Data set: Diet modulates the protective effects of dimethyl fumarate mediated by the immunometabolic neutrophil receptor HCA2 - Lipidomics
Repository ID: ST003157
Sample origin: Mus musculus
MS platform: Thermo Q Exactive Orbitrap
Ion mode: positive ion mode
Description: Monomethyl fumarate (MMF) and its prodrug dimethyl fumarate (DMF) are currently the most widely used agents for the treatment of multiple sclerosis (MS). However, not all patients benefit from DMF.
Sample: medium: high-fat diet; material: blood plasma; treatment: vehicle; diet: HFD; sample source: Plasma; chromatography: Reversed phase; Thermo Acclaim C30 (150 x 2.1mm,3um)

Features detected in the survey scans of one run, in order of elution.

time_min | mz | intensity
9.01 | 809.665 | 7.1e6
9.06 | 2312.192 | 8.4e6
9.06 | 2320.677 | 5.8e6
9.06 | 1502.114 | 2.8e6
9.10 | 705.588 | 8.8e6
9.10 | 2300.701 | 8.5e6
9.10 | 2321.182 | 7.8e6
9.10 | 1921.924 | 6.1e6
9.10 | 1932.917 | 5.9e6
9.10 | 379.027 | 5.6e6
9.10 | 1909.914 | 2.5e6
9.17 | 1919.396 | 8.7e6
9.17 | 2308.680 | 7.7e6
9.17 | 1545.599 | 6.8e6
9.17 | 1527.113 | 6.0e6
9.17 | 1580.608 | 2.8e6
9.17 | 1148.335 | 2.8e6
9.17 | 2700.968 | 2.5e6
9.17 | 2319.679 | 2.2e6
9.23 | 1929.891 | 9.3e6
9.23 | 1159.331 | 8.4e6
9.23 | 1540.624 | 7.8e6
9.23 | 1549.135 | 7.5e6
9.23 | 1933.415 | 5.5e6
9.23 | 796.521 | 5.4e6
9.23 | 1581.612 | 4.5e6
9.23 | 1948.894 | 4.3e6
9.23 | 1941.894 | 4.1e6
9.23 | 2333.683 | 3.7e6
9.23 | 1563.623 | 2.5e6
9.23 | 2331.687 | 1.9e6
9.29 | 2336.198 | 9.5e6
9.29 | 1577.134 | 9.3e6
9.29 | 2349.705 | 9.1e6
9.29 | 1955.916 | 8.9e6
9.29 | 1969.418 | 8.6e6
9.29 | 2336.701 | 8.2e6
9.29 | 2349.206 | 7.7e6
9.29 | 1566.642 | 5.9e6
9.29 | 1161.847 | 5.2e6
9.29 | 2326.704 | 4.9e6
9.29 | 2338.674 | 4.8e6
9.29 | 1173.845 | 4.6e6
9.29 | 1589.638 | 4.2e6
9.29 | 1608.120 | 4.2e6
9.29 | 1501.096 | 4.1e6
9.29 | 1947.424 | 3.8e6
9.29 | 2359.698 | 3.1e6
9.29 | 2313.195 | 2.9e6
9.36 | 1185.343 | 6.9e6
9.36 | 1969.925 | 6.5e6
9.36 | 1959.907 | 2.9e6
9.36 | 1983.917 | 2.5e6
9.36 | 1972.398 | 2.4e6
9.36 | 1197.347 | 2.0e6
9.42 | 860.616 | 9.1e6
9.42 | 848.538 | 3.4e6
9.42 | 846.597 | 3.1e6
9.46 | 1574.107 | 3.7e6
9.52 | 1638.142 | 9.1e6
9.52 | 1614.143 | 5.5e6
9.52 | 1535.175 | 5.4e6
9.52 | 868.641 | 3.7e6
9.52 | 1615.649 | 1.6e6
9.52 | 1223.362 | 1.4e6
9.58 | 1505.213 | 8.5e6
9.58 | 1546.196 | 3.6e6
9.58 | 2448.749 | 3.1e6
9.58 | 1662.151 | 2.9e6
9.58 | 1647.126 | 2.8e6
9.64 | 1717.119 | 4.9e6
9.64 | 1555.149 | 3.7e6
9.64 | 341.304 | 3.1e6
9.71 | 1721.154 | 9.4e6
9.71 | 1551.151 | 9.4e6
9.71 | 601.518 | 6.5e6
9.71 | 1796.099 | 3.1e6
9.71 | 1693.118 | 1.7e6
9.77 | 1532.145 | 3.0e6
9.82 | 788.557 | 8.9e6
9.82 | 692.559 | 7.9e6
9.82 | 1604.162 | 7.8e6
9.82 | 1580.162 | 6.7e6
9.82 | 1630.181 | 6.2e6
9.82 | 1664.151 | 4.1e6
9.82 | 774.543 | 3.8e6
9.82 | 1683.139 | 2.6e6
9.82 | 931.526 | 1.4e6
9.82 | 1558.163 | 1.4e6
9.82 | 1610.194 | 1.3e6
9.82 | 1597.124 | 1.0e6
9.82 | 780.590 | 8.1e5
9.82 | 840.586 | 6.6e5
9.87 | 898.554 | 1.8e6
9.87 | 1659.141 | 1.6e6
9.87 | 1648.140 | 1.6e6
9.87 | 797.511 | 1.1e6
9.87 | 843.582 | 9.7e5
9.92 | 812.544 | 7.8e6
9.92 | 880.591 | 7.4e6
